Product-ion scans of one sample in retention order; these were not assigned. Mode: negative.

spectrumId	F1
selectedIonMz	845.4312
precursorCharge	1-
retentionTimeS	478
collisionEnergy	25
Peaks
178.8875 <542>
214.7871 <663>
220.9174 <596>
231.0660 <1000>
255.2331 <831>
478.0649 <590>
544.2748 <608>
754.3959 <880>
785.5468 <858>
827.4388 <726>

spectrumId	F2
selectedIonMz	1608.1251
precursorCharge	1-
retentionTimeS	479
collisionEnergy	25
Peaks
85.1704 <25>
279.2329 <1000>
280.2362 <26>
301.2180 <28>
504.3100 <58>
766.5397 <695>
767.5415 <25>
826.5596 <35>

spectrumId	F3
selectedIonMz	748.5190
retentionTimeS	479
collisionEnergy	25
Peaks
78.9579 <28>
140.0108 <66>
152.9948 <34>
196.0378 <50>
229.1957 <68>
241.2170 <783>
255.2326 <234>
256.2362 <180>
257.2390 <30>
279.2330 <129>
280.2359 <182>
281.2458 <231>
282.2515 <155>
283.2429 <436>
303.2321 <28>
327.2328 <1000>
420.2521 <35>
438.2623 <196>

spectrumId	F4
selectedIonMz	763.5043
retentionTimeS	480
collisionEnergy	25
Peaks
78.9579 <44>
168.0424 <227>
253.2173 <42>
254.2214 <29>
255.2316 <24>
329.2490 <29>
330.2533 <31>
703.5396 <1000>
763.5072 <56>

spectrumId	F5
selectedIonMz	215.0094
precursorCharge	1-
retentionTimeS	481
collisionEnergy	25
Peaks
214.9605 <6>
215.0093 <1000>
215.0573 <6>
215.1273 <10>

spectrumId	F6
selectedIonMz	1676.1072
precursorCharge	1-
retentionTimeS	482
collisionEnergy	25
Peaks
110.9363 <47>
112.9846 <1000>
150.5502 <41>
189.4627 <45>
216.2027 <46>
222.2313 <55>
279.2334 <188>
280.2360 <76>
301.2119 <150>
303.8340 <46>
332.6960 <55>
541.3715 <47>
766.5417 <100>
767.5455 <102>
871.5333 <56>

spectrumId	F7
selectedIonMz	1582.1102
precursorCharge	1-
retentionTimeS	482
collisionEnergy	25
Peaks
84.9126 <33>
85.1706 <46>
94.2447 <32>
96.6342 <37>
140.0849 <31>
169.5649 <31>
221.3019 <32>
253.2179 <53>
255.2323 <135>
257.0272 <33>
277.2169 <301>
279.2329 <1000>
301.2099 <92>
504.3050 <39>
678.9839 <38>
727.2205 <35>
740.5257 <605>
766.5392 <668>

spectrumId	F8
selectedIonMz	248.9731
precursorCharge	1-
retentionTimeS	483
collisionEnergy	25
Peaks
248.9729 <1000>
249.0354 <12>

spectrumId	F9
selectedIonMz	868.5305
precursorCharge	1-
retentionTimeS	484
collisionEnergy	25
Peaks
87.0078 <159>
112.9846 <1000>
255.2331 <204>
279.2323 <80>
283.2630 <96>
299.2036 <76>
301.2144 <358>
303.2334 <366>
361.6717 <72>
391.2232 <95>
868.5341 <604>

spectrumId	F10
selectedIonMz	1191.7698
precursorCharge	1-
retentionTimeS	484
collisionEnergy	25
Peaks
205.1592 <170>
221.1543 <534>
222.1576 <55>
275.1654 <47>
277.1806 <238>
389.2336 <143>
479.2652 <92>
533.2754 <199>
607.4008 <298>
655.4216 <55>
697.4315 <271>
709.4333 <77>
751.4424 <300>
914.5897 <47>
915.5994 <1000>
968.5991 <68>
969.6097 <770>
1191.7617 <156>

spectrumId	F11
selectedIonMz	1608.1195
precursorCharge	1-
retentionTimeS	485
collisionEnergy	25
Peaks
77.6259 <27>
98.2707 <34>
142.4235 <33>
168.0420 <46>
277.2184 <36>
279.2329 <1000>
281.2480 <92>
301.2003 <55>
301.2372 <63>
321.6701 <25>
497.5892 <29>
504.3086 <58>
562.7116 <28>
607.2191 <27>
766.5391 <960>
826.5570 <44>

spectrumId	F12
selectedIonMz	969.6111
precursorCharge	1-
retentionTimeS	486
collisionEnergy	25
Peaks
83.0126 <37>
95.0128 <70>
205.1593 <180>
277.1812 <24>
301.2383 <31>
315.1083 <77>
401.2347 <19>
491.2656 <67>
533.2756 <561>
545.2781 <28>
709.4291 <63>
751.4431 <639>
763.4410 <56>
969.6108 <1000>

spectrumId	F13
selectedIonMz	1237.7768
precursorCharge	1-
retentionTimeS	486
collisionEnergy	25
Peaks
78.1087 <148>
81.0765 <135>
81.9481 <131>
139.0488 <140>
221.1546 <238>
225.0592 <153>
287.1070 <151>
575.7202 <159>
697.4461 <266>
769.3520 <168>
915.6057 <1000>
937.8987 <166>
969.6077 <608>

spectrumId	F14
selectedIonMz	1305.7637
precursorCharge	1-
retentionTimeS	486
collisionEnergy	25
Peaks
112.9846 <1000>
274.2432 <74>
294.3426 <69>
490.0657 <63>
597.6059 <83>
755.2787 <77>
983.6127 <84>

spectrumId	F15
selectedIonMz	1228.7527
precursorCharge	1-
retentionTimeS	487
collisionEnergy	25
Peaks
75.0554 <142>
115.0754 <135>
198.2443 <140>
214.8802 <156>
221.1537 <688>
222.1556 <197>
301.2090 <397>
533.2711 <168>
607.4006 <182>
752.4686 <174>
915.6028 <196>
916.6000 <1000>
969.6201 <239>
970.6165 <933>

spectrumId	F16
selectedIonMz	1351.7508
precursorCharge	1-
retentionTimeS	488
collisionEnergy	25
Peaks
110.9386 <114>
115.9196 <1000>
129.9097 <83>
138.1397 <79>
158.9745 <397>
190.1783 <86>
301.2008 <156>
301.2413 <234>
859.1182 <90>
926.6891 <84>

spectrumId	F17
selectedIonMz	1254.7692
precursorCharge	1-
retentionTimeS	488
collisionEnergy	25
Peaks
86.9837 <345>
96.1055 <332>
254.9182 <364>
301.2151 <1000>
478.9489 <344>
968.0609 <343>
1105.6960 <417>

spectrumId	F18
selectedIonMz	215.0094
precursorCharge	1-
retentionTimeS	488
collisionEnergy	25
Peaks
215.0094 <1000>
215.0487 <5>
215.0587 <10>
215.1275 <11>

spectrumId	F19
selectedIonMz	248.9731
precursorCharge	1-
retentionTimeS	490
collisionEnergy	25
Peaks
248.9113 <9>
248.9731 <1000>
249.0351 <8>

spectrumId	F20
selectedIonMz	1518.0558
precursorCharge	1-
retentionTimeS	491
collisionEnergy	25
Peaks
110.9303 <33>
126.2082 <30>
140.0113 <34>
196.0361 <28>
255.2326 <78>
259.2428 <51>
278.5910 <28>
279.2332 <401>
301.2198 <226>
303.2327 <1000>
383.1782 <33>
393.0082 <30>
476.2786 <90>
572.2817 <32>
576.1856 <28>
736.4962 <161>
762.5081 <720>
1159.3622 <32>

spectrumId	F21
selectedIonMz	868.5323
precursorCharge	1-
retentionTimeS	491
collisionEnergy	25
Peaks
112.9846 <1000>
255.2331 <24>
277.2168 <26>
303.2342 <22>

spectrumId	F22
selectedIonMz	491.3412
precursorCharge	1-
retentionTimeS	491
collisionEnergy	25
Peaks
433.2633 <1000>
491.3407 <22>

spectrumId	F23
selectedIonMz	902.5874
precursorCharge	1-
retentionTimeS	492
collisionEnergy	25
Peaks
144.8879 <71>
146.0450 <102>
176.2087 <61>
197.2080 <56>
279.2327 <1000>
283.2641 <93>
298.9695 <68>
301.1995 <178>
301.2430 <261>
305.2468 <235>
329.2480 <466>
355.2648 <419>
379.2816 <104>
420.3454 <62>
799.0684 <70>
842.5761 <822>

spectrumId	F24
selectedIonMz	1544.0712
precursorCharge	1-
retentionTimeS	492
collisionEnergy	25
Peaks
228.5025 <133>
241.2161 <161>
255.2320 <195>
277.2171 <663>
278.2204 <195>
279.2327 <1000>
280.2360 <228>
301.2077 <94>
303.2324 <132>
329.2491 <418>
330.2506 <115>
728.5250 <467>
729.5292 <440>
740.5260 <425>
741.5295 <381>
788.5238 <160>
789.5355 <164>
1179.4630 <91>

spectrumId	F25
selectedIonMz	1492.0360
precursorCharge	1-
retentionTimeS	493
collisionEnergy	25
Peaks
144.8972 <34>
255.2325 <402>
257.2271 <136>
301.2177 <1000>
452.2783 <81>
736.4919 <710>
848.9327 <38>
984.2293 <36>

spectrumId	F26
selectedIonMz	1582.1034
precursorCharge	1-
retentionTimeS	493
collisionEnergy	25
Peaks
97.5948 <70>
174.8683 <62>
183.4191 <69>
255.2325 <288>
256.2384 <85>
276.6647 <92>
277.2169 <826>
278.2191 <198>
279.2323 <1000>
280.2368 <331>
281.2482 <154>
316.9048 <76>
480.3028 <89>
740.5236 <563>
741.5272 <547>
766.5396 <701>
767.5429 <682>
1563.7512 <94>

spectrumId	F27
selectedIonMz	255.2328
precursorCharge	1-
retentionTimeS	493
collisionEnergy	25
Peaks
142.0985 <28>
255.2323 <1000>

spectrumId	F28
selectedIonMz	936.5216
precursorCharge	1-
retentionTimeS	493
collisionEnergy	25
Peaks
112.9846 <1000>
144.8854 <66>
180.9717 <94>
225.8442 <56>
280.9998 <49>
301.2001 <160>
301.2437 <169>
443.7368 <49>

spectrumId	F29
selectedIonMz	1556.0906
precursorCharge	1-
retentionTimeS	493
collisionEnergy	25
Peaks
82.2797 <40>
255.2326 <257>
277.2168 <854>
301.2194 <30>
480.3091 <73>
740.5233 <1000>
800.5471 <39>

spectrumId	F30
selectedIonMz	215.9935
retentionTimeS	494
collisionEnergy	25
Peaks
144.0081 <22>
215.9933 <1000>

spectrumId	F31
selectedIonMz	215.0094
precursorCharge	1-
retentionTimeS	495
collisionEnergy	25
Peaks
214.9601 <8>
215.0094 <1000>
215.0484 <5>
215.0577 <7>
215.1276 <9>

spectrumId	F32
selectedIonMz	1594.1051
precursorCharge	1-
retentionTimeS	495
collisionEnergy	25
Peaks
241.2178 <281>
242.2220 <79>
255.2335 <353>
256.2361 <106>
279.2329 <1000>
280.2377 <231>
283.2436 <124>
301.2019 <104>
301.2405 <90>
327.2329 <604>
328.2368 <180>
329.2482 <108>
480.3104 <97>
728.5245 <647>
729.5289 <589>
789.5475 <65>
790.5414 <659>
791.5434 <646>

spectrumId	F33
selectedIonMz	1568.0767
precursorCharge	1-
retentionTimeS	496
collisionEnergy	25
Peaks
98.2692 <96>
114.1710 <95>
140.0115 <132>
168.0524 <96>
257.2276 <179>
271.7058 <94>
279.2331 <321>
281.2477 <663>
282.2514 <179>
301.2215 <1000>
302.2215 <361>
303.2334 <739>
304.2353 <256>
476.2686 <122>
478.2948 <118>
726.6453 <104>
762.5076 <978>
763.5097 <1000>

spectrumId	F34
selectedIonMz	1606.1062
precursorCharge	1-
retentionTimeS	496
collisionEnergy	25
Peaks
82.2799 <31>
87.8373 <37>
126.2205 <29>
168.0433 <40>
224.0693 <39>
255.2328 <568>
277.1818 <24>
277.2173 <771>
283.2425 <160>
301.2357 <49>
327.2328 <527>
480.3095 <169>
740.5242 <919>
741.5234 <23>
790.5403 <1000>
791.5375 <23>
800.5419 <34>
850.5599 <26>

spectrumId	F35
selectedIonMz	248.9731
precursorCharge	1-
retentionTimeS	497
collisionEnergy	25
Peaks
227.9098 <5>
248.9730 <1000>

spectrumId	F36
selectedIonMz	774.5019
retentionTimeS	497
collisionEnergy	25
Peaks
140.0111 <26>
152.9949 <66>
196.0373 <26>
251.2005 <33>
267.2329 <250>
279.2325 <161>
280.2373 <96>
281.2129 <31>
281.2487 <1000>
282.2520 <771>
283.2408 <91>
283.2659 <104>
284.2674 <89>
301.2363 <40>
327.2328 <367>
417.2450 <22>
464.2794 <70>
714.5020 <39>

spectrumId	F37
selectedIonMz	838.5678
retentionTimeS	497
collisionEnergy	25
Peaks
94.0803 <64>
168.0399 <79>
169.9390 <63>
199.9240 <74>
267.2326 <341>
272.2005 <68>
301.2168 <383>
303.2331 <1000>
315.2327 <148>
362.9533 <72>
407.6538 <71>
426.7182 <83>
509.9097 <70>
778.5401 <664>

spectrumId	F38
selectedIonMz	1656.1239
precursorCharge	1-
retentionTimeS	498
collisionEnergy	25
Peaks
87.8368 <36>
87.9484 <34>
168.0424 <39>
224.0694 <27>
229.1961 <39>
255.2329 <524>
256.2364 <109>
283.2431 <273>
284.2463 <85>
327.2329 <839>
328.2364 <252>
462.2976 <22>
480.3095 <151>
481.3139 <51>
790.5400 <1000>
791.5433 <950>
850.5602 <34>
851.5619 <38>

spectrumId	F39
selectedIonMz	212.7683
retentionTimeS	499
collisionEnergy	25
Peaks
157.4019 <1000>
157.6262 <965>

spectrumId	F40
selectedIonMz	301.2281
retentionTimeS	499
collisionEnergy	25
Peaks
78.6685 <632>
86.2463 <637>
133.4942 <597>
139.0962 <587>
144.8925 <1000>
160.2504 <627>
173.1199 <623>
229.5941 <660>

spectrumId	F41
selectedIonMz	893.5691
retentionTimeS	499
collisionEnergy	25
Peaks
87.0078 <349>
87.0349 <30>
88.0029 <1000>
171.1447 <29>
255.2323 <44>
283.2420 <32>
301.2173 <114>
327.2332 <65>
554.4905 <28>
720.3203 <37>
790.5344 <39>

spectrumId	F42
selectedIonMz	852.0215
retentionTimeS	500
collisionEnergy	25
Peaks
87.9484 <31>
168.0429 <93>
224.0693 <54>
229.1956 <59>
230.1985 <28>
255.2329 <723>
256.2361 <423>
283.2433 <345>
284.2464 <297>
285.2490 <27>
327.2331 <834>
328.2365 <794>
329.2392 <71>
480.3101 <141>
481.3132 <177>
790.5320 <53>
791.5435 <1000>
792.5462 <351>

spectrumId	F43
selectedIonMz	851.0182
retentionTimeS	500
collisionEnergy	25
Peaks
168.0421 <62>
224.0692 <39>
229.1963 <62>
255.2329 <710>
256.2363 <106>
283.2432 <384>
284.2469 <70>
327.2331 <1000>
328.2366 <199>
462.2976 <29>
480.3095 <184>
481.3128 <40>
790.5405 <676>
791.5437 <382>

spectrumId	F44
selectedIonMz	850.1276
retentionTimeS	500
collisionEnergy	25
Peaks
168.0428 <50>
224.0690 <31>
229.1959 <46>
255.2329 <653>
283.2431 <345>
327.2330 <1000>
462.2977 <32>
480.3094 <188>
790.5403 <881>

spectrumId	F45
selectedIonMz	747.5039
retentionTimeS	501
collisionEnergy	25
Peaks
78.9579 <26>
168.0424 <101>
687.5447 <1000>

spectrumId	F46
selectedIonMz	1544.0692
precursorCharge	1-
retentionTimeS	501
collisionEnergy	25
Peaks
279.2328 <1000>
476.2780 <50>
738.5086 <437>

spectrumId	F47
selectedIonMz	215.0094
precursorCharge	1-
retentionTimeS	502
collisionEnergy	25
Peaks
214.9607 <5>
214.9706 <5>
215.0093 <1000>
215.0483 <6>
215.0582 <9>
215.1272 <9>

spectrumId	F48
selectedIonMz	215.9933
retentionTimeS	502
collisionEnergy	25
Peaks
144.0079 <21>
215.9932 <1000>

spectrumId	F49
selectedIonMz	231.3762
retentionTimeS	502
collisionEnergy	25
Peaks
92.8685 <111>
99.9246 <478>
100.9325 <173>
115.9196 <650>
116.9272 <185>
143.9508 <271>
144.9225 <344>
175.9410 <474>
186.9327 <221>
187.9406 <1000>

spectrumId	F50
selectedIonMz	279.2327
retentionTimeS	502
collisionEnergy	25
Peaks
110.9347 <19>
279.2327 <1000>

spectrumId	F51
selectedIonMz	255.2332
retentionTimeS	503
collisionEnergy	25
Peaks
255.1236 <30>
255.1610 <92>
255.1971 <74>
255.2327 <1000>

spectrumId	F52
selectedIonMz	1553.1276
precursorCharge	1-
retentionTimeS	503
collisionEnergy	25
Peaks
76.3931 <34>
168.0422 <43>
255.2329 <25>
327.2330 <45>
687.5449 <1000>
790.5398 <78>

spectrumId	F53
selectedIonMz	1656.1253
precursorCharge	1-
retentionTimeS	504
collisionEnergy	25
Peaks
87.8367 <35>
87.9483 <31>
168.0418 <39>
224.0687 <33>
229.1954 <33>
255.2327 <504>
256.2357 <114>
283.2430 <262>
284.2470 <68>
327.2327 <798>
328.2362 <254>
462.2999 <23>
480.3099 <150>
481.3140 <36>
790.5394 <1000>
791.5428 <932>
850.5595 <36>
851.5654 <26>

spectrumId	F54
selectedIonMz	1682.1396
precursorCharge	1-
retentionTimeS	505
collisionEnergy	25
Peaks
168.0423 <48>
224.0691 <39>
229.1964 <53>
255.2328 <316>
256.2358 <64>
281.2487 <318>
282.2520 <69>
283.2430 <341>
284.2461 <95>
327.2328 <1000>
328.2363 <295>
480.3103 <91>
506.3257 <85>
507.3300 <39>
790.5397 <574>
791.5432 <538>
816.5557 <599>
817.5594 <573>

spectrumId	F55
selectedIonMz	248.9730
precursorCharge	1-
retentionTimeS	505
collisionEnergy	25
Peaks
248.9730 <1000>
249.0346 <14>
249.1502 <6>

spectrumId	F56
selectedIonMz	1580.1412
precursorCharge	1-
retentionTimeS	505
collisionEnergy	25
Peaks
76.3932 <28>
76.5049 <27>
78.9576 <42>
168.0425 <89>
281.2487 <55>
283.2434 <24>
301.2134 <21>
327.2310 <60>
328.2350 <21>
687.5450 <1000>
688.5488 <813>
747.5629 <20>
816.5627 <78>
817.5559 <79>

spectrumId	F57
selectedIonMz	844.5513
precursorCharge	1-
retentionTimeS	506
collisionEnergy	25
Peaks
78.9580 <23>
152.9950 <123>
194.0218 <32>
229.1956 <25>
250.0490 <31>
255.2324 <14>
277.2165 <21>
279.2335 <21>
283.2383 <49>
283.2682 <437>
301.2231 <16>
303.2336 <14>
327.2329 <449>
419.2571 <443>
463.2267 <92>
516.3099 <26>
534.3206 <79>
844.5500 <1000>

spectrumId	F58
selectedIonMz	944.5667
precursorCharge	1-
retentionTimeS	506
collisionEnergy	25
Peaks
110.9324 <25>
112.9847 <1000>
168.0401 <29>
179.8613 <28>
277.3239 <21>
285.2108 <27>
301.2311 <54>
327.2339 <62>
414.9843 <23>

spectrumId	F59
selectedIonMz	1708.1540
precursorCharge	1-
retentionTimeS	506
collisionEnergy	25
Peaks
90.7279 <31>
229.1949 <35>
281.2169 <42>
281.2486 <531>
282.2518 <106>
283.2423 <324>
284.2463 <99>
301.2239 <78>
327.1905 <54>
327.2329 <804>
328.2368 <233>
506.3250 <94>
768.9916 <31>
816.5559 <1000>
817.5593 <850>
817.8273 <30>
876.5718 <28>
877.5785 <47>

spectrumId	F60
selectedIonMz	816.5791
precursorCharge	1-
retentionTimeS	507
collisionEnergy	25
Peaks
112.9846 <33>
168.0428 <41>
224.0691 <30>
229.1959 <37>
255.2335 <52>
279.2330 <1000>
280.2363 <25>
281.2486 <723>
283.2430 <281>
303.2328 <25>
327.2329 <690>
506.3250 <119>
536.3362 <41>
554.3460 <63>
756.5468 <33>
816.5685 <908>

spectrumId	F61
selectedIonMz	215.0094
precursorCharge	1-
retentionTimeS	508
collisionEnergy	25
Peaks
214.9609 <8>
215.0094 <1000>
215.0484 <5>
215.0586 <7>
215.1281 <10>

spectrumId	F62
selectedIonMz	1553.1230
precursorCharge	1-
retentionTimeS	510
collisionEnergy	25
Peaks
76.3931 <39>
168.0417 <57>
255.2333 <37>
327.2323 <39>
687.5453 <1000>
747.5645 <25>
790.5353 <84>

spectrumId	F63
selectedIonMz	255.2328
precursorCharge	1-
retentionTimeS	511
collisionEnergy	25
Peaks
137.1814 <22>
154.8055 <19>
244.2058 <21>
255.2324 <1000>

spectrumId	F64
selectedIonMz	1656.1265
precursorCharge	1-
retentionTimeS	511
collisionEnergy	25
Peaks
85.1627 <41>
87.8372 <38>
191.1837 <41>
226.6548 <79>
255.2330 <552>
256.2367 <138>
283.2426 <263>
284.2468 <92>
301.2234 <98>
327.2323 <774>
328.2361 <266>
480.3113 <124>
528.8679 <37>
727.4711 <39>
790.5403 <1000>
791.5431 <902>
850.5563 <40>
859.6595 <40>

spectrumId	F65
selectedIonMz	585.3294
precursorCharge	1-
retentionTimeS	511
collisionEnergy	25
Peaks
159.0838 <1000>

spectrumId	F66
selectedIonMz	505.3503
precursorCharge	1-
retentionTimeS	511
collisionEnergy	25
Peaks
241.1796 <22>
301.2237 <68>
459.3239 <42>
505.3509 <1000>

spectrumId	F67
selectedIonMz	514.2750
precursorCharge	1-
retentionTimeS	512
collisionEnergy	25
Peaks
81.9409 <57>
99.9245 <201>
115.9197 <188>
116.9275 <622>
145.9304 <135>
222.2020 <56>
235.8436 <57>
301.2351 <168>
485.2730 <207>
488.3000 <177>
514.2767 <1000>

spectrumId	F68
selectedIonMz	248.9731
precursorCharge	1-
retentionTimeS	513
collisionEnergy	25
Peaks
248.9112 <6>
248.9730 <1000>
249.0215 <6>
249.0349 <11>
249.1490 <6>

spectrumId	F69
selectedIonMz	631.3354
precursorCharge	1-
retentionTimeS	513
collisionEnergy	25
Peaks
82.9571 <76>
122.9841 <77>
154.1253 <94>
159.0838 <1000>
210.8555 <81>

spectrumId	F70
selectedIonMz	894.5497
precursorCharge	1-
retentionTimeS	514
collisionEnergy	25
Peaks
112.9846 <1000>
140.0107 <28>
152.9949 <72>
229.1955 <29>
255.2328 <465>
283.2428 <281>
301.2232 <35>
303.2339 <24>
327.2329 <718>
391.2256 <74>
434.2664 <44>
452.2789 <109>
463.2270 <30>
762.5081 <578>
804.5205 <81>
834.5388 <40>
894.5516 <768>

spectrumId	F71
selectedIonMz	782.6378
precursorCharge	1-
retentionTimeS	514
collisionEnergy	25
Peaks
78.9580 <71>
152.9947 <113>
168.0419 <95>
255.2327 <276>
257.2248 <26>
259.2423 <38>
277.0122 <21>
283.2651 <61>
299.2594 <132>
303.2330 <319>
319.2292 <37>
391.2257 <193>
409.2365 <74>
439.2242 <28>
695.4673 <211>
722.6172 <1000>

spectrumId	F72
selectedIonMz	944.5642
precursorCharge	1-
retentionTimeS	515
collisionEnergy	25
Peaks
110.9620 <166>
112.9845 <1000>
214.9798 <187>
228.8301 <186>

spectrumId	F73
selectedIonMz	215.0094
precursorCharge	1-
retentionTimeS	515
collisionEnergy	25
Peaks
214.9599 <8>
215.0094 <1000>
215.1284 <8>

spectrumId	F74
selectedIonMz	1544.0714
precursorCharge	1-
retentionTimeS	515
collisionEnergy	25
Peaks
78.9578 <39>
84.7223 <29>
84.8338 <29>
140.0109 <65>
196.0375 <51>
229.1960 <56>
255.2327 <753>
256.2361 <167>
283.2429 <354>
284.2463 <117>
327.2326 <1000>
328.2362 <341>
434.2659 <27>
452.2779 <191>
453.2810 <59>
762.5077 <832>
763.5114 <783>

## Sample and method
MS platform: Thermo Q Exactive Plus Orbitrap
Study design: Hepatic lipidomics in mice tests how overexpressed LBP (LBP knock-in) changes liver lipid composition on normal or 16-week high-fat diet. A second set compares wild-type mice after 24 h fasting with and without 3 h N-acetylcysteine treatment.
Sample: run type: pooled QC; method: negative mode, reversed phase C18; chromatography: Reversed phase; ACQUITY UPLC CSH C18 (100 x 2.1mm,1.7um); material: Liver
Title: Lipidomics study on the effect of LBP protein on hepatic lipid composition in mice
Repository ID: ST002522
